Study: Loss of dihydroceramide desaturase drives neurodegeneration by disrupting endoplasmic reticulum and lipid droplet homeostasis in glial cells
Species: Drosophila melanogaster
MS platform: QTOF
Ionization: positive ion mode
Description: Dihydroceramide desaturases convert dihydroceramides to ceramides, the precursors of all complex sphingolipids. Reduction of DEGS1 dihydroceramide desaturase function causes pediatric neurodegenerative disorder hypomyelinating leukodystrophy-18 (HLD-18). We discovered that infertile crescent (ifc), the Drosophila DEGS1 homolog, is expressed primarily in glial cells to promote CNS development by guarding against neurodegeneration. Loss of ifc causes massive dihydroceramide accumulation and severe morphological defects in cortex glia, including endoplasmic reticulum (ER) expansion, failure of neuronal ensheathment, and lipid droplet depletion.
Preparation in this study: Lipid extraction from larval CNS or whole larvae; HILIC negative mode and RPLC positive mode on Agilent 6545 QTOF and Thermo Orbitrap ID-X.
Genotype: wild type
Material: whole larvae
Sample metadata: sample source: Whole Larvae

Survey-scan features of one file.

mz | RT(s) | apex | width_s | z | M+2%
420.323 | 302 | 2.7e3 | 6 | 1 | -
296.294 | 302 | 1.6e3 | 6 | - | -
332.965 | 303 | 2.6e3 | 5 | 1 | 30
610.809 | 303 | 1.7e3 | 262 | - | -
372.347 | 303 | 2.2e3 | 6 | 1 | -
454.293 | 305 | 4.3e3 | 6 | 1 | -
272.258 | 305 | 2.4e3 | 7 | 1 | -
444.369 | 309 | 7.6e3 | 6 | 1 | 6
504.363 | 311 | 2.2e3 | 5 | - | -
408.322 | 313 | 1.3e3 | 5 | - | -
518.322 | 313 | 4.6e3 | 5 | 1 | 14
458.348 | 314 | 8.7e3 | 7 | 1 | 7
225.210 | 314 | 3.8e3 | 163 | 1 | -
184.073 | 315 | 1.9e3 | 6 | - | -
544.337 | 315 | 1.4e3 | 5 | - | -
463.304 | 315 | 1.3e3 | 8 | - | -
328.321 | 316 | 4.7e3 | 6 | - | -
239.967 | 316 | 2.4e3 | 179 | - | -
367.285 | 317 | 1.5e3 | 7 | 1 | -
444.369 | 320 | 9.1e3 | 6 | 1 | 6
414.322 | 320 | 7.3e3 | 7 | 1 | 9
419.277 | 321 | 1.9e3 | 6 | 1 | -
370.295 | 325 | 3.3e3 | 7 | - | -
122.054 | 325 | 2.6e3 | 137 | - | -
90.935 | 326 | 1.4e3 | 2 | - | -
228.232 | 329 | 1.9e3 | 9 | - | -
123.091 | 329 | 1.9e3 | 54 | - | -
136.063 | 329 | 1.5e3 | 9 | - | -
652.237 | 330 | 2.8e3 | 7 | 1 | -
397.379 | 330 | 2.5e3 | 244 | - | -
313.274 | 330 | 2.1e3 | 6 | - | -
414.358 | 330 | 7.8e3 | 12 | 1 | 7
674.217 | 330 | 1.6e3 | 5 | - | -
476.275 | 331 | 5.1e3 | 6 | 1 | -
82.913 | 331 | 1.4e3 | 32 | - | -
113.078 | 332 | 1.3e3 | 5 | - | -
502.295 | 334 | 1.6e3 | 6 | - | -
339.290 | 335 | 2.8e3 | 7 | - | -
340.295 | 335 | 1.4e3 | 10 | - | -
481.312 | 336 | 5.7e3 | 6 | - | -
544.338 | 339 | 2.2e3 | 7 | 1 | -
509.302 | 342 | 2.0e3 | 6 | - | -
360.362 | 344 | 2.6e3 | 9 | 1 | -
496.421 | 344 | 1.4e3 | 7 | 1 | -
266.244 | 346 | 2.6e3 | 162 | - | -
453.229 | 348 | 2.5e3 | 161 | - | -
439.213 | 349 | 2.1e3 | 149 | - | -
239.225 | 349 | 8.0e3 | 163 | - | -
502.316 | 350 | 2.3e3 | 7 | - | -
395.257 | 353 | 1.4e3 | 34 | - | -
414.358 | 353 | 6.2e3 | 7 | 1 | -
241.222 | 354 | 2.9e3 | 163 | 1 | -
556.442 | 354 | 1.4e3 | 6 | 1 | -
408.272 | 356 | 4.3e3 | 6 | 1 | -
386.290 | 356 | 7.2e3 | 5 | 1 | -
439.390 | 357 | 5.3e3 | 7 | 1 | -
129.102 | 357 | 1.4e3 | 20 | - | -
424.246 | 358 | 1.6e3 | 5 | - | -
510.355 | 358 | 1.5e3 | 13 | 1 | -
700.232 | 359 | 1.5e3 | 6 | - | -
678.252 | 359 | 2.7e3 | 6 | 1 | -
339.290 | 360 | 1.5e3 | 7 | - | -
614.391 | 361 | 4.2e3 | 6 | 1 | 17
512.416 | 361 | 1.6e3 | 7 | 1 | -
319.191 | 362 | 1.7e3 | 6 | - | -
639.411 | 362 | 1.6e3 | 6 | 1 | -
111.085 | 362 | 1.5e3 | 5 | - | -
149.096 | 362 | 7.6e3 | 5 | 1 | -
171.102 | 362 | 7.6e3 | 5 | 1 | -
91.054 | 362 | 4.5e3 | 6 | 1 | -
351.181 | 362 | 2.1e3 | 5 | - | -
986.597 | 362 | 1.6e3 | 4 | 1 | -
625.396 | 363 | 4.2e3 | 7 | 1 | -
528.314 | 363 | 3.0e3 | 5 | - | -
611.355 | 363 | 1.6e3 | 6 | 1 | -
153.091 | 363 | 1.6e3 | 6 | - | -
104.062 | 363 | 2.3e3 | 6 | - | -
111.080 | 363 | 1.9e3 | 5 | - | -
612.406 | 363 | 1.5e3 | 7 | - | -
605.334 | 364 | 1.9e3 | 6 | 1 | -
467.279 | 364 | 1.7e3 | 6 | - | -
488.299 | 364 | 2.1e3 | 5 | - | -
123.090 | 367 | 1.8e3 | 41 | - | -
225.209 | 368 | 3.0e3 | 15 | - | -
468.390 | 368 | 2.5e3 | 5 | - | -
396.897 | 368 | 4.7e3 | 408 | - | -
266.244 | 369 | 2.5e3 | 14 | - | -
439.213 | 371 | 1.8e3 | 14 | - | -
355.242 | 371 | 2.2e3 | 14 | - | -
94.040 | 371 | 1.6e3 | 53 | - | -
266.928 | 372 | 1.6e3 | 25 | - | -
453.228 | 372 | 2.2e3 | 13 | - | -
369.257 | 375 | 2.8e3 | 14 | - | -
424.364 | 375 | 2.0e3 | 7 | - | -
136.063 | 380 | 1.5e3 | 5 | - | -
113.080 | 380 | 1.5e3 | 19 | - | -
403.233 | 381 | 5.1e3 | 11 | - | -
343.147 | 381 | 1.8e3 | 97 | - | -
214.919 | 382 | 2.2e3 | 224 | - | -
380.337 | 382 | 1.9e3 | 6 | 1 | -
355.242 | 386 | 2.1e3 | 84 | - | -
450.261 | 387 | 2.0e3 | 6 | 1 | -
434.288 | 388 | 6.4e3 | 6 | 1 | -
236.902 | 389 | 1.8e3 | 58 | - | -
336.316 | 390 | 2.0e3 | 4 | 1 | -
358.368 | 390 | 1.3e3 | 7 | - | -
658.510 | 391 | 1.5e3 | 14 | 1 | -
590.337 | 393 | 3.8e3 | 5 | 1 | -
597.333 | 396 | 3.1e3 | 6 | 1 | 14
614.484 | 396 | 1.5e3 | 15 | - | -
312.363 | 397 | 3.4e3 | 8 | 1 | -
548.301 | 398 | 6.1e3 | 9 | - | -
317.241 | 398 | 1.9e3 | 120 | - | -
632.394 | 399 | 8.6e3 | 8 | 1 | 10
531.274 | 399 | 5.8e3 | 9 | 1 | 11
618.379 | 399 | 8.3e3 | 8 | 1 | 10
549.304 | 400 | 2.6e3 | 8 | 1 | -
604.364 | 400 | 2.1e3 | 9 | - | -
123.091 | 400 | 1.6e3 | 18 | - | -
369.257 | 402 | 2.8e3 | 84 | - | -
570.458 | 403 | 1.6e3 | 14 | - | -
113.081 | 404 | 1.6e3 | 24 | - | -
463.131 | 405 | 7.2e3 | 6 | 1 | 36
297.083 | 406 | 3.5e3 | 5 | - | -
594.841 | 406 | 3.1e3 | 345 | - | -
371.101 | 406 | 2.1e3 | 6 | - | -
445.120 | 406 | 2.1e3 | 5 | 1 | 33
501.087 | 406 | 1.9e3 | 5 | 1 | 40
281.052 | 406 | 1.5e3 | 5 | - | -
480.157 | 406 | 3.8e3 | 5 | 1 | -
485.113 | 406 | 2.6e3 | 6 | 1 | 29
223.064 | 407 | 3.2e3 | 5 | - | -
428.374 | 407 | 1.5e3 | 8 | - | -
369.384 | 408 | 2.8e3 | 10 | - | -
616.822 | 410 | 2.0e3 | 255 | - | -
439.213 | 413 | 1.9e3 | 83 | - | -
526.432 | 413 | 1.5e3 | 14 | 1 | -
623.349 | 417 | 2.3e3 | 6 | 1 | -
376.285 | 417 | 2.2e3 | 5 | - | -
526.431 | 428 | 1.8e3 | 10 | 1 | -
266.244 | 429 | 3.0e3 | 61 | - | -
288.912 | 429 | 1.8e3 | 57 | - | -
400.380 | 431 | 1.5e3 | 8 | - | -
511.318 | 432 | 7.7e3 | 6 | 1 | 11
527.291 | 432 | 2.0e3 | 7 | 1 | -
489.336 | 432 | 5.4e3 | 6 | 1 | 14
590.456 | 432 | 2.0e3 | 6 | 1 | -
359.273 | 433 | 2.5e3 | 6 | - | -
603.436 | 434 | 1.4e3 | 6 | - | -
602.433 | 436 | 3.5e3 | 6 | - | -
408.294 | 436 | 1.4e3 | 4 | 1 | -
482.405 | 437 | 2.3e3 | 8 | - | -
241.222 | 438 | 3.5e3 | 84 | 1 | -
123.090 | 438 | 1.8e3 | 66 | - | -
113.081 | 439 | 1.3e3 | 6 | - | -
385.378 | 440 | 2.1e3 | 11 | 1 | -
427.389 | 441 | 2.5e3 | 7 | - | -
240.229 | 441 | 1.8e3 | 75 | - | -
227.206 | 441 | 1.7e3 | 85 | - | -
454.389 | 442 | 4.2e3 | 8 | 1 | -
438.379 | 445 | 2.5e3 | 7 | 1 | -
225.209 | 447 | 4.0e3 | 84 | - | -
453.229 | 449 | 2.5e3 | 83 | - | -
524.371 | 451 | 6.8e3 | 7 | - | -
525.374 | 453 | 2.0e3 | 6 | - | -
394.353 | 455 | 2.4e3 | 5 | - | -
602.437 | 455 | 1.3e3 | 8 | 1 | -
537.333 | 456 | 4.2e3 | 6 | 1 | -
515.351 | 456 | 2.7e3 | 6 | 1 | -
696.379 | 457 | 6.2e3 | 6 | 1 | 13
695.373 | 457 | 4.1e3 | 5 | - | -
679.418 | 457 | 1.8e3 | 6 | 1 | -
616.471 | 457 | 1.5e3 | 5 | - | -
674.462 | 457 | 3.5e3 | 5 | 1 | 14
430.389 | 458 | 1.7e3 | 7 | - | -
385.290 | 458 | 1.3e3 | 6 | - | -
442.389 | 461 | 5.6e3 | 13 | - | -
350.326 | 461 | 1.7e3 | 7 | - | -
443.393 | 463 | 1.9e3 | 13 | - | -
239.225 | 464 | 9.3e3 | 84 | - | -
427.305 | 468 | 4.7e3 | 6 | 1 | -
97.076 | 469 | 3.0e3 | 91 | - | -
490.338 | 469 | 2.1e3 | 11 | - | -
422.348 | 470 | 1.4e3 | 5 | - | -
403.233 | 470 | 5.5e3 | 7 | 1 | -
280.264 | 470 | 3.5e3 | 8 | 1 | -
563.265 | 470 | 3.4e3 | 6 | 1 | -
201.103 | 471 | 3.1e3 | 29 | - | -
296.259 | 471 | 4.8e3 | 8 | 1 | -
320.256 | 471 | 2.0e3 | 9 | 1 | -
361.223 | 471 | 1.5e3 | 9 | - | -
236.903 | 472 | 1.7e3 | 71 | - | -
256.264 | 472 | 3.5e3 | 8 | 1 | -
354.336 | 472 | 1.9e3 | 8 | - | -
113.080 | 472 | 1.6e3 | 39 | - | -
123.091 | 473 | 1.6e3 | 28 | - | -
210.110 | 473 | 1.5e3 | 7 | - | -
329.159 | 473 | 1.3e3 | 6 | - | -
440.410 | 474 | 6.4e3 | 6 | 1 | -
482.325 | 474 | 4.2e3 | 7 | 1 | -
